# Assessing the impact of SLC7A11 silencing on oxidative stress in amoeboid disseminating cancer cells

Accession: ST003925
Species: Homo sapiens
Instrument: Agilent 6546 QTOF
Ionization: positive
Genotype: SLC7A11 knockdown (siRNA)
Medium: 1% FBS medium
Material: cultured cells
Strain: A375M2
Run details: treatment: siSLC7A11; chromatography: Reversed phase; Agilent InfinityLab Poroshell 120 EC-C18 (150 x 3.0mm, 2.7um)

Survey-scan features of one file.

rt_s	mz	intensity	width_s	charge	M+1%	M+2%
661	987.794	7.0e3	8	-	-	-
661	920.259	6.9e3	6	-	-	-
661	1023.289	6.8e3	8	-	-	-
661	1030.290	6.5e3	9	-	-	-
661	934.204	6.5e3	5	-	-	-
661	876.480	6.5e3	10	1	85	-
661	878.386	5.4e3	11	-	-	-
662	277.114	2.6e4	5	-	-	-
662	1082.178	9.3e3	6	-	-	-
662	1024.722	8.8e3	14	-	-	-
662	1029.001	8.8e3	10	-	-	-
662	1089.652	6.7e3	6	-	-	-
662	1030.459	6.4e3	12	-	-	-
663	430.240	2.7e4	5	-	-	-
663	970.633	7.7e3	7	-	-	-
663	926.452	7.1e3	9	-	-	-
663	974.899	6.7e3	18	-	-	-
663	882.247	6.6e3	8	-	-	-
663	1024.892	6.4e3	14	-	-	-
664	1029.282	9.1e3	17	-	-	-
664	975.060	9.0e3	10	-	-	-
664	926.302	8.0e3	5	-	-	-
664	974.960	7.3e3	12	-	-	-
664	969.371	7.0e3	8	-	-	-
664	1029.338	6.9e3	9	-	-	-
664	926.205	6.1e3	4	-	-	-
665	196.916	9.5e3	8	-	-	-
665	1024.458	8.9e3	11	-	-	-
665	1089.533	8.0e3	8	-	-	-
665	970.688	7.8e3	17	-	-	-
665	975.008	7.6e3	13	-	-	-
665	977.525	7.3e3	7	-	-	-
665	1028.890	6.7e3	9	2	92	-
666	1029.066	8.4e3	13	-	-	-
666	942.551	7.7e3	13	-	-	-
666	922.049	7.4e3	12	-	-	-
666	975.166	7.3e3	10	-	-	-
666	1029.172	7.1e3	11	-	-	-
666	1084.645	6.4e3	9	-	-	-
666	922.064	6.4e3	7	-	-	-
666	1025.668	6.1e3	13	-	-	-
666	984.261	6.0e3	7	-	-	-
667	942.697	9.1e3	12	-	-	-
667	1025.776	8.4e3	14	-	-	-
667	970.531	7.5e3	8	-	-	-
667	246.932	7.4e3	37	-	-	-
667	1024.383	7.1e3	23	-	-	-
667	1014.827	7.0e3	5	-	-	-
667	972.368	7.0e3	5	-	-	-
667	970.587	6.7e3	19	-	-	-
667	1084.768	6.2e3	17	-	-	-
667	1034.328	5.7e3	12	-	-	-
667	1035.387	5.5e3	12	-	-	-
668	1024.614	1.2e4	8	-	-	-
668	1024.559	1.0e4	17	-	-	-
668	879.713	8.6e3	4	-	-	-
668	972.239	8.4e3	7	-	-	-
668	944.046	8.2e3	8	-	-	-
668	879.855	7.8e3	4	-	-	-
668	971.854	7.2e3	4	-	-	-
668	922.157	7.1e3	9	-	-	-
668	942.848	5.8e3	8	-	-	-
669	1024.446	9.7e3	20	-	-	-
669	942.475	8.7e3	9	-	-	-
669	942.409	6.9e3	12	-	-	-
669	971.987	6.4e3	7	2	111	-
669	1016.588	6.0e3	12	-	-	-
669	977.592	5.9e3	7	-	-	-
670	1024.503	9.6e3	15	-	-	-
670	1014.896	8.0e3	8	-	-	-
670	922.001	7.6e3	22	-	-	-
670	1099.394	7.1e3	6	-	-	-
670	970.571	7.0e3	6	-	-	-
670	1084.654	6.0e3	6	-	-	-
671	1029.125	7.4e3	11	-	-	-
671	1024.679	6.3e3	12	-	-	-
671	1025.616	6.3e3	8	-	-	-
671	942.349	6.2e3	7	-	-	-
671	1024.634	6.0e3	8	-	-	-
671	878.332	5.5e3	7	-	-	-
671	1031.279	5.4e3	7	-	-	-
672	1024.345	7.4e3	13	-	-	-
672	970.849	6.4e3	8	-	-	-
672	951.480	6.4e3	6	-	-	-
673	1024.663	7.8e3	21	-	-	-
673	1025.834	6.7e3	9	-	-	-
673	1034.098	5.9e3	11	-	-	-
674	288.178	1.4e4	4	-	-	-
674	1031.507	6.6e3	14	-	-	-
674	1034.127	5.7e3	5	-	-	-
675	297.086	1.6e4	5	-	-	-
675	275.104	1.1e4	4	-	-	-
675	120.080	6.9e3	4	-	-	-
675	1031.665	6.5e3	8	-	-	-
677	1022.645	5.9e3	18	-	-	-
678	174.057	8.8e3	4	-	-	-
679	353.113	1.5e4	7	-	-	-
679	386.129	1.2e4	4	-	-	-
679	331.105	7.9e3	4	-	-	-
679	160.041	5.8e3	7	-	-	-
